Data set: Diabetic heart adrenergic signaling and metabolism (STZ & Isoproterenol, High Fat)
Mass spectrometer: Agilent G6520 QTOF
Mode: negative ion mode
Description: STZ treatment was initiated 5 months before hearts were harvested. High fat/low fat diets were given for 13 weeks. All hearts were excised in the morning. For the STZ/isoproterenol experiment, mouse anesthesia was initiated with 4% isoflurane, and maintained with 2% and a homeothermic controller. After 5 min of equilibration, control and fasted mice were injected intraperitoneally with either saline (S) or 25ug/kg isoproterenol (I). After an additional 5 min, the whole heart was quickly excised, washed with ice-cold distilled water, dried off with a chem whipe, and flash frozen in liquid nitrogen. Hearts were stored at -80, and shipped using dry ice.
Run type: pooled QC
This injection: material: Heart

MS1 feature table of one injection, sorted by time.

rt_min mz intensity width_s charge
3.56 582.341 1.0e3 5 -
3.56 219.030 9.3e2 8 -
3.56 547.149 8.5e2 22 -
3.57 383.282 3.1e3 12 1
3.57 818.492 2.5e3 22 -
3.57 114.025 2.5e3 32 -
3.57 309.144 1.8e3 13 -
3.57 913.535 1.1e3 20 -
3.57 558.308 9.2e2 13 -
3.57 415.217 8.8e2 6 -
3.57 845.640 8.6e2 13 -
3.57 411.314 8.5e2 14 -
3.57 802.500 8.3e2 14 -
3.59 812.488 1.4e3 52 1
3.59 817.608 1.2e3 19 -
3.59 767.475 1.1e3 27 -
3.59 393.238 1.0e3 9 -
3.59 384.209 9.5e2 11 -
3.59 841.508 8.3e2 12 -
3.61 385.294 2.0e3 13 -
3.62 838.502 4.2e3 31 1
3.62 222.089 3.8e3 60 -
3.62 209.075 3.3e3 12 -
3.62 850.474 1.9e3 33 1
3.62 912.535 1.8e3 16 -
3.64 218.026 1.8e3 24 -
3.64 863.529 1.4e3 39 -
3.64 914.520 1.4e3 26 -
3.64 387.308 1.2e3 13 -
3.66 168.982 3.7e3 14 -
3.66 343.249 3.2e3 14 1
3.66 872.536 1.3e3 42 -
3.66 351.223 9.8e2 10 -
3.66 479.162 9.3e2 29 -
3.66 535.311 8.4e2 7 -
3.67 736.494 1.5e3 22 -
3.67 410.225 1.4e3 16 -
3.67 847.525 1.1e3 23 -
3.69 862.528 2.5e3 31 -
3.69 313.224 2.1e3 6 -
